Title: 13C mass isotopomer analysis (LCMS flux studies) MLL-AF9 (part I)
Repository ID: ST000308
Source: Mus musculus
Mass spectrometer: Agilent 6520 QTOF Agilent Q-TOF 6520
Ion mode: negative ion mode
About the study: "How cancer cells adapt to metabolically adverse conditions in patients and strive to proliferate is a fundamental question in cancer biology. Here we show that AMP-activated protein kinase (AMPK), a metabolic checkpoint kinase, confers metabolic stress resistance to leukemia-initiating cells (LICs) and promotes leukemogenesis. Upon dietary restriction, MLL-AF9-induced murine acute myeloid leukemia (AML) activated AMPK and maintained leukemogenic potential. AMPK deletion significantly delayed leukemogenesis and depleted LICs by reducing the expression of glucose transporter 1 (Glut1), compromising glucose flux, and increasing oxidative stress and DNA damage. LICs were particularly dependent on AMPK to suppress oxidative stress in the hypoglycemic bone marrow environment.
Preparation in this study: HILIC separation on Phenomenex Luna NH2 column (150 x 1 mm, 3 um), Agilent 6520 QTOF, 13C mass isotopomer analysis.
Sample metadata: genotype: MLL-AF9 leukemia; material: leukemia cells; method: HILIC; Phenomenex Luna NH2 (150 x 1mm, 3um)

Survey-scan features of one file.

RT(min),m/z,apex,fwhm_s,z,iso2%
30.12,1101.335,2.0e3,34,-,-
30.12,593.257,1.5e3,19,-,-
30.14,283.263,2.7e3,48,-,-
30.14,400.052,1.3e3,42,-,-
30.14,951.218,1.2e3,54,-,-
30.16,1103.330,1.7e3,28,1,43
30.16,682.580,1.5e3,10,-,-
30.17,583.523,5.4e3,149,-,-
30.17,249.974,1.5e3,128,-,-
30.19,780.536,1.8e3,13,-,-
30.19,681.564,1.4e3,14,-,-
30.19,981.015,1.4e3,12,-,-
30.22,763.561,2.6e3,121,-,-
30.22,793.573,1.9e3,188,-,-
30.24,443.237,3.0e3,132,-,-
30.24,441.260,2.5e3,11,-,-
30.24,1102.339,2.0e3,24,-,-
30.26,504.097,1.4e3,78,-,-
30.26,423.090,1.3e3,15,-,-
30.27,769.536,4.2e3,186,-,-
30.31,391.287,2.9e3,195,-,-
30.31,248.044,1.3e3,47,-,-
30.32,681.573,1.5e3,14,-,-
30.32,854.279,1.3e3,40,-,-
30.34,780.537,1.7e3,6,-,-
30.36,850.620,2.0e3,22,-,-
30.37,892.252,3.3e3,69,-,-
30.37,271.099,2.1e3,185,-,-
30.37,444.239,1.3e3,85,-,-
30.37,906.304,1.3e3,50,-,-
30.42,407.155,1.6e3,159,-,-
30.44,677.512,1.3e3,33,-,-
30.46,780.474,1.4e3,6,-,-
30.47,905.303,1.9e3,53,-,-
30.47,561.320,1.9e3,79,-,-
30.49,441.263,2.2e3,8,-,-
30.49,857.268,1.3e3,55,-,-
30.52,893.252,1.7e3,58,1,-
30.52,359.115,1.7e3,161,-,-
30.52,303.231,1.4e3,41,-,-
